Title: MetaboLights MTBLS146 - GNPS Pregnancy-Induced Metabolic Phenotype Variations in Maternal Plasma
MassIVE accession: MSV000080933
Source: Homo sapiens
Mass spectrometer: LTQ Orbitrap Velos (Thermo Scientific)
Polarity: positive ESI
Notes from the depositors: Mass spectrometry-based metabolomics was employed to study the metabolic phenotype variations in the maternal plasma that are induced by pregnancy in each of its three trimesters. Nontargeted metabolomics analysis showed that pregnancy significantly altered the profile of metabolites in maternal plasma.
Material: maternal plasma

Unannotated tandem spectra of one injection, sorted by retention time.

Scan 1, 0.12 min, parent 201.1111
               m/e Relative intensity
           129.068              1.000
           183.069              0.940
           111.098              0.274
           169.066              0.155
           147.060              0.073
           173.148              0.053
           154.987              0.039
           157.044              0.023
           153.154              0.021

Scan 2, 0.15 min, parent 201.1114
               m/e Relative intensity
           183.082              1.000
           129.062              0.959
           111.092              0.318
           169.017              0.175
           147.050              0.065
           173.032              0.051
           155.108              0.040
           101.118              0.034
           156.987              0.021
           165.110              0.020

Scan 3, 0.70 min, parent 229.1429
               m/e Relative intensity
           211.128              1.000
           147.090              0.466
           129.103              0.377
           193.126              0.128
            83.107              0.048
           141.113              0.047
           101.112              0.034
           197.091              0.034
           183.087              0.031

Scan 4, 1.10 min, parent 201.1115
               m/e Relative intensity
           183.138              1.000
           129.102              0.956
           111.126              0.276
           169.011              0.198
           147.129              0.072
           173.048              0.051
           101.116              0.038
           155.050              0.037
           153.197              0.025
           157.040              0.024

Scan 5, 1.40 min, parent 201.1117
               m/e Relative intensity
           183.111              1.000
           129.066              0.995
           111.081              0.297
           169.002              0.172
           147.078              0.078
           173.024              0.048
           155.016              0.031
           165.148              0.023
           153.126              0.021

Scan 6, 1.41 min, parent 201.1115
               m/e Relative intensity
           129.069              1.000
           183.099              0.992
           111.092              0.325
           168.970              0.164
           147.061              0.062
           101.051              0.046
           173.022              0.044
           155.028              0.043
           165.141              0.028
           153.048              0.024

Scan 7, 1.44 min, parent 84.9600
               m/e Relative intensity
            57.081              1.000
            67.052              0.564
            54.953              0.231

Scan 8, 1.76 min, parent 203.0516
               m/e Relative intensity
           143.026              1.000
            83.073              0.374
           185.206              0.188
            81.055              0.157
           157.129              0.057
           159.182              0.046
           135.001              0.032
           113.095              0.031
           145.007              0.030
           160.064              0.028
            91.028              0.028
           148.127              0.021

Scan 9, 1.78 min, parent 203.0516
               m/e Relative intensity
           143.031              1.000
           185.107              0.181
           129.173              0.111
            83.005              0.069
           143.865              0.043
            80.942              0.036
           141.043              0.033
           159.124              0.024
           123.912              0.024
           113.140              0.020

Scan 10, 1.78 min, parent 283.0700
               m/e Relative intensity
           239.088              1.000
           152.963              0.372
           214.872              0.306
           217.098              0.156
           219.207              0.138
           224.922              0.130
           247.003              0.082
           222.902              0.064
           157.204              0.050
           244.964              0.050
           240.136              0.050
           141.040              0.037
           165.022              0.034
           251.104              0.024

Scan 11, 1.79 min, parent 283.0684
               m/e Relative intensity
           239.102              1.000
           153.016              0.429
           214.893              0.168
           217.164              0.161
           219.105              0.112
           224.968              0.077
           222.972              0.075
           247.037              0.052
           141.016              0.049
           244.938              0.048
           251.141              0.047
           240.172              0.035
           253.273              0.029

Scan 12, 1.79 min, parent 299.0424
               m/e Relative intensity
           230.959              1.000
           239.066              0.421
           240.893              0.297
           261.027              0.263
           180.945              0.261
           112.896              0.200
           263.040              0.198
           240.094              0.079
           114.929              0.076
           255.114              0.061
           213.051              0.047
           222.938              0.047
           252.021              0.045
           235.008              0.038

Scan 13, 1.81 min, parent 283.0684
               m/e Relative intensity
           239.059              1.000
           152.959              0.358
           217.105              0.157
           214.865              0.144
           219.172              0.119
           224.985              0.076
           240.141              0.076
           141.041              0.054
           246.866              0.037
           157.152              0.034
           223.006              0.028
           265.182              0.027
           237.176              0.024
           217.960              0.024

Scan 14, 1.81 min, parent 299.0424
               m/e Relative intensity
           230.868              1.000
           239.067              0.490
           241.005              0.426
           263.058              0.326
           181.002              0.233
           112.966              0.189
           104.129              0.161
           114.979              0.150
           260.874              0.104
           240.043              0.093
           228.827              0.083
           255.174              0.078
           252.942              0.073
           131.166              0.057

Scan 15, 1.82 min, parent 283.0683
               m/e Relative intensity
           239.107              1.000
           152.994              0.386
           217.104              0.206
           219.052              0.121
           240.121              0.098
           224.939              0.055
           140.952              0.049
           214.908              0.044
           246.981              0.037
           251.148              0.034
           265.228              0.033
           245.013              0.029
           223.001              0.025
           165.052              0.025

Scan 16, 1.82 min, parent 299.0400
               m/e Relative intensity
           230.816              1.000
           262.933              0.510
           180.928              0.402
           239.005              0.300
           177.117              0.260
           240.862              0.244
           112.916              0.207
           253.073              0.174
           260.939              0.159
           235.104              0.154
           281.216              0.137
           255.236              0.109
           225.164              0.097
           269.142              0.085

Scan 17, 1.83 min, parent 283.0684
               m/e Relative intensity
           239.066              1.000
           152.958              0.406
           217.085              0.181
           219.240              0.155
           240.005              0.092
           214.820              0.089
           141.012              0.068
           247.150              0.063
           224.996              0.051
           222.977              0.035
           245.045              0.034
           157.181              0.033
           266.209              0.026
           207.130              0.024

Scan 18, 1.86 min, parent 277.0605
               m/e Relative intensity
           259.113              1.000
           208.957              0.711
           219.136              0.545
           216.993              0.541
           131.151              0.535
           193.047              0.497
            96.944              0.440
           161.038              0.301
           147.167              0.288
           260.211              0.281
           203.137              0.276
           240.827              0.266
           167.203              0.232
           181.108              0.204

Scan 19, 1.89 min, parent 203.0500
               m/e Relative intensity
           143.017              1.000
           185.071              0.590
            83.085              0.126
           159.128              0.062
           175.060              0.060
           121.071              0.056
            63.043              0.054
           165.042              0.032
           145.887              0.024

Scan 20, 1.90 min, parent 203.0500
               m/e Relative intensity
           143.164              1.000
           184.961              0.430
           113.090              0.232
           115.947              0.144
           186.104              0.126
           159.125              0.074
           172.895              0.063
           157.989              0.043
           170.999              0.037
           114.022              0.036
           175.073              0.034
           157.030              0.030

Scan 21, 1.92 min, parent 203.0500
               m/e Relative intensity
           158.134              1.000
           116.105              0.644
           172.178              0.442
           143.024              0.390
           185.178              0.174
           115.137              0.161
           112.107              0.051
           159.135              0.036
           160.173              0.027

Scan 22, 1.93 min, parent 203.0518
               m/e Relative intensity
           172.078              1.000
           158.110              0.724
           116.111              0.500
           133.066              0.434
            88.092              0.351
           115.134              0.316
           185.078              0.098
            70.095              0.077
           143.128              0.072
           132.106              0.045
           141.066              0.033
           125.100              0.030

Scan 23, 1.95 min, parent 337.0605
               m/e Relative intensity
           203.141              1.000
           247.149              0.916
           204.079              0.743
           217.125              0.648
           279.157              0.603
           175.104              0.245
           233.144              0.206
           291.156              0.130
           221.143              0.117
           293.179              0.108
           132.094              0.077
           138.140              0.075
           275.148              0.071
           146.077              0.050

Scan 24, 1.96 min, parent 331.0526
               m/e Relative intensity
           287.113              1.000
           269.101              0.290
           225.091              0.116
           287.723              0.057
           271.160              0.023

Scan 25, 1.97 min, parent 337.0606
               m/e Relative intensity
           203.124              1.000
           247.135              0.933
           204.051              0.733
           279.155              0.632
           217.094              0.620
           175.092              0.246
           233.089              0.200
           291.125              0.151
           221.118              0.128
           293.166              0.126
           132.036              0.081
           138.083              0.067
           275.129              0.059
           146.105              0.045

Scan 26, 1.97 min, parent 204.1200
               m/e Relative intensity
            85.055              1.000
           145.080              0.861
            60.115              0.135
           144.138              0.049

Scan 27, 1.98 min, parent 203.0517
               m/e Relative intensity
           172.137              1.000
           185.159              0.807
           143.129              0.585
           158.187              0.406
            88.102              0.225
           115.113              0.141
           186.124              0.118
           157.104              0.059
           128.125              0.048
           154.089              0.026
           159.174              0.026
           113.113              0.022
           173.043              0.021
           129.094              0.020

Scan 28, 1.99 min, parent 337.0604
               m/e Relative intensity
           203.100              1.000
           247.113              0.872
           204.015              0.688
           217.088              0.606
           279.145              0.592
           175.083              0.246
           233.089              0.209
           291.118              0.155
           221.079              0.135
           293.172              0.104
           138.184              0.079
           132.120              0.063
           275.139              0.057
           146.038              0.048

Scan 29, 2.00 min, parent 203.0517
               m/e Relative intensity
           143.125              1.000
           172.166              0.804
           185.096              0.747
           116.104              0.471
            88.125              0.401
           126.152              0.193
           186.137              0.106
           159.169              0.106
           175.107              0.100
            63.066              0.062
           171.063              0.055
           188.191              0.051
           146.160              0.050
           159.862              0.049

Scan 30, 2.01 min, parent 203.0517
               m/e Relative intensity
           172.097              1.000
           185.088              0.797
           143.037              0.784
           116.093              0.576
           158.185              0.465
           186.137              0.078
           159.171              0.071
            70.070              0.051
           130.956              0.039
           175.090              0.032
            80.957              0.022
           128.081              0.020

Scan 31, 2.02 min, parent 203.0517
               m/e Relative intensity
           172.098              1.000
           143.119              0.806
           185.114              0.733
           116.150              0.436
           158.055              0.342
           126.104              0.186
           133.151              0.168
           115.133              0.138
           173.194              0.092
           175.045              0.084
           186.208              0.050
           167.137              0.044
            83.059              0.040
           160.156              0.036

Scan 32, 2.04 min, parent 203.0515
               m/e Relative intensity
           185.161              1.000
           143.075              0.772
           158.152              0.726
           172.169              0.652
           133.146              0.394
           130.111              0.105
           125.146              0.088
           160.165              0.069
           186.072              0.057
           175.069              0.055
            82.998              0.050
           158.976              0.044
            96.855              0.034
           150.161              0.033

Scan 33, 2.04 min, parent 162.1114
               m/e Relative intensity
            60.100              1.000
           103.072              0.944
           102.152              0.266
            85.158              0.069

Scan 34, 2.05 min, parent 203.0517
               m/e Relative intensity
           172.047              1.000
           143.056              0.913
           185.086              0.812
           158.184              0.786
           175.155              0.216
           126.097              0.092
           172.979              0.080
           160.140              0.046
           114.106              0.044
           186.166              0.032

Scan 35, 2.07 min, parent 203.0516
               m/e Relative intensity
           172.171              1.000
           143.096              0.977
           158.134              0.678
           100.107              0.543
           185.078              0.501
           116.153              0.454
           133.177              0.397
           159.146              0.248
           125.159              0.209
           115.065              0.101
           175.152              0.096
           172.918              0.085
           114.112              0.062
           186.086              0.059

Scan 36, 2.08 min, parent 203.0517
               m/e Relative intensity
           172.122              1.000
           185.092              0.966
           143.066              0.940
           100.114              0.684
           158.102              0.253
           115.128              0.238
           159.169              0.221
           186.238              0.208
           130.159              0.168
           133.157              0.130
           140.150              0.121
           143.959              0.091
            70.936              0.089
           175.006              0.087

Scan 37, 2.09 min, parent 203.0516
               m/e Relative intensity
           185.124              1.000
           143.167              0.918
           172.153              0.552
           158.169              0.432
           133.154              0.366
            88.087              0.303
           186.236              0.243
           159.110              0.130
           150.138              0.112
           188.094              0.043
           132.101              0.038
            81.095              0.032
            70.082              0.029
           142.188              0.021

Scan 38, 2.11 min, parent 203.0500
               m/e Relative intensity
           172.116              1.000
           143.147              0.460
           185.140              0.435
           159.097              0.188
           186.029              0.143
           126.162              0.117
            83.079              0.059
           118.088              0.052
           157.044              0.051
           113.075              0.048
           146.177              0.036
            90.027              0.027
           175.151              0.026
           187.976              0.025

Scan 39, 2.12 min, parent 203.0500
               m/e Relative intensity
           172.107              1.000
           185.171              0.955
           158.091              0.728
           116.094              0.594
           143.069              0.521
           115.073              0.429
           125.155              0.320
           175.121              0.272
            83.032              0.124
           157.106              0.076
           172.927              0.071
           160.131              0.066
           144.071              0.060
           146.141              0.041

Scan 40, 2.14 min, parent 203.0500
               m/e Relative intensity
           143.055              1.000
           185.130              0.825
           172.156              0.756
           158.172              0.745
           116.023              0.629
           133.143              0.627
           100.059              0.458
           114.944              0.233
           175.114              0.211
           125.101              0.172
           160.183              0.112
           161.201              0.105
           111.098              0.092
           140.058              0.051

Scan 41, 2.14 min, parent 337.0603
               m/e Relative intensity
           203.074              1.000
           247.112              0.881
           204.038              0.704
           217.080              0.631
           279.130              0.611
           175.078              0.245
           233.109              0.194
           221.104              0.126
           291.128              0.111
           293.144              0.104
           138.108              0.075
           132.048              0.072
           275.127              0.070
           146.044              0.049

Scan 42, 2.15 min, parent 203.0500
               m/e Relative intensity
           143.098              1.000
           185.022              0.867
           172.113              0.857
           158.052              0.568
            88.072              0.450
           116.116              0.448
           175.184              0.378
           186.073              0.254
           126.132              0.241
           100.132              0.234
           133.141              0.190
           159.131              0.133
           161.034              0.099
           152.995              0.073

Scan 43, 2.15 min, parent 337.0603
               m/e Relative intensity
           203.094              1.000
           247.078              0.952
           204.002              0.760
           279.119              0.642
           217.063              0.627
           175.077              0.251
           233.059              0.195
           291.086              0.136
           293.170              0.119
           221.098              0.118
           138.068              0.077
           132.016              0.074
           275.138              0.064
           146.072              0.056

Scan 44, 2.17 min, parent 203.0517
               m/e Relative intensity
           172.111              1.000
           185.122              0.997
           143.094              0.816
           158.144              0.615
           126.162              0.507
           159.189              0.178
           175.057              0.173
           115.126              0.166
           118.117              0.144
           186.170              0.102
           157.187              0.088
           113.109              0.075
            97.090              0.074
            62.923              0.029

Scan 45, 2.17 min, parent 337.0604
               m/e Relative intensity
           203.119              1.000
           247.106              0.922
           204.031              0.724
           217.089              0.642
           279.136              0.642
           175.079              0.254
           233.105              0.180
           291.143              0.132
           293.166              0.120
           221.080              0.119
           132.034              0.089
           138.098              0.077
           275.139              0.062
           178.051              0.051

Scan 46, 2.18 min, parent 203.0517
               m/e Relative intensity
           172.109              1.000
           143.088              0.875
           100.122              0.698
           185.062              0.651
           158.165              0.543
           125.115              0.355
           175.224              0.250
           186.053              0.097
           144.125              0.059
            83.021              0.055
           121.035              0.043
           188.156              0.037
           159.136              0.032
           161.195              0.029

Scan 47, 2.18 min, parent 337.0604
               m/e Relative intensity
           203.091              1.000
           247.112              0.938
           204.038              0.753
           217.085              0.663
           279.127              0.619
           175.074              0.250
           233.117              0.199
           291.111              0.149
           221.104              0.135
           293.153              0.117
           138.111              0.081
           132.060              0.078
           275.149              0.062
           178.018              0.049

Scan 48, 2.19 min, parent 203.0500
               m/e Relative intensity
           172.070              1.000
           143.106              0.895
           185.129              0.832
           158.137              0.664
           133.173              0.312
           116.149              0.285
           160.120              0.281
           188.139              0.205
           175.145              0.127
           186.194              0.109
           128.073              0.088
           130.057              0.088
           144.058              0.070
           112.135              0.064

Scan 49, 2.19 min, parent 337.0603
               m/e Relative intensity
           203.087              1.000
           247.113              0.928
           204.028              0.755
           217.071              0.713
           279.117              0.630
           175.097              0.255
           233.106              0.215
           291.129              0.138
           221.096              0.127
           293.166              0.117
           132.063              0.081
           138.070              0.080
           275.164              0.069
           146.032              0.045

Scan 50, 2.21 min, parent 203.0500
               m/e Relative intensity
           185.074              1.000
           172.181              0.876
           143.040              0.551
           100.114              0.313
           133.043              0.230
           113.057              0.079
           115.122              0.073
           130.091              0.038
           159.063              0.036
           175.072              0.035
           129.156              0.026
           107.095              0.026
           119.110              0.020

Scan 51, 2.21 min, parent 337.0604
               m/e Relative intensity
           203.141              1.000
           247.148              0.855
           204.070              0.688
           217.142              0.636
           279.176              0.629
           175.114              0.229
           233.144              0.186
           291.171              0.130
           221.160              0.125
           293.196              0.109
           132.083              0.082
           138.107              0.068
           275.167              0.053
           146.090              0.047

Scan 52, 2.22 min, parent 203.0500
               m/e Relative intensity
           185.155              1.000
           143.102              0.967
           172.180              0.498
           133.097              0.354
           159.101              0.232
           175.113              0.230
           115.140              0.181
           125.159              0.178
           149.989              0.158
           157.034              0.120
           173.027              0.102
           160.099              0.098
           186.211              0.065
           104.959              0.055

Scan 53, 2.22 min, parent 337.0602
               m/e Relative intensity
           203.103              1.000
           247.130              0.876
           204.012              0.698
           217.068              0.643
           279.111              0.587
           175.072              0.213
           233.078              0.189
           293.115              0.123
           291.114              0.117
           221.104              0.117
           138.088              0.072
           132.047              0.066
           275.133              0.061
           178.015              0.052

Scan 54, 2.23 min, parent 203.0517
               m/e Relative intensity
           172.225              1.000
           143.038              0.812
           185.108              0.777
           158.160              0.663
           125.147              0.259
           157.180              0.085
           188.177              0.069
           146.090              0.067
           119.119              0.063
           118.116              0.059
           150.089              0.058
           160.105              0.052
            91.033              0.049
           121.089              0.047

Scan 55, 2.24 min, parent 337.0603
               m/e Relative intensity
           203.084              1.000
           247.099              0.908
           204.008              0.722
           217.072              0.666
           279.105              0.652
           175.067              0.251
           233.109              0.186
           291.114              0.122
           221.097              0.120
           293.143              0.120
           132.038              0.086
           138.076              0.076
           275.119              0.064
           146.062              0.049

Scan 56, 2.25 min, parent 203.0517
               m/e Relative intensity
           185.200              1.000
           172.150              0.666
           116.138              0.472
           143.161              0.466
           100.135              0.404
           158.181              0.396
           175.081              0.233
           186.108              0.186
            70.086              0.132
           159.173              0.095
           160.052              0.060
           188.189              0.054
           157.178              0.051
           113.150              0.043

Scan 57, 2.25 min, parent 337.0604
               m/e Relative intensity
           203.096              1.000
           247.120              0.907
           204.020              0.708
           217.079              0.667
           279.132              0.620
           175.094              0.234
           233.096              0.207
           291.131              0.115
           221.070              0.111
           293.159              0.091
           132.060              0.076
           138.103              0.074
           275.106              0.067
           146.062              0.050

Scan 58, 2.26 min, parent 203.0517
               m/e Relative intensity
           172.159              1.000
           158.140              0.893
           143.097              0.743
           159.199              0.346
           115.148              0.242
           175.050              0.125
           127.127              0.107
           160.020              0.102
           172.806              0.076
           118.085              0.064
           150.113              0.054
           104.081              0.043
           129.980              0.040
           161.085              0.030

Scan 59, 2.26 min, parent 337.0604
               m/e Relative intensity
           203.094              1.000
           247.124              0.893
           204.023              0.729
           279.113              0.639
           217.094              0.630
           175.081              0.239
           233.104              0.212
           291.108              0.129
           221.091              0.117
           293.161              0.116
           132.038              0.070
           275.132              0.068
           146.047              0.047
           178.045              0.044

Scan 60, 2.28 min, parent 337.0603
               m/e Relative intensity
           203.141              1.000
           247.153              0.922
           204.084              0.731
           217.129              0.646
           279.201              0.629
           175.130              0.231
           233.131              0.207
           221.129              0.114
           293.201              0.105
           291.114              0.095
           132.111              0.078
           138.152              0.076
           275.170              0.073
           146.094              0.044
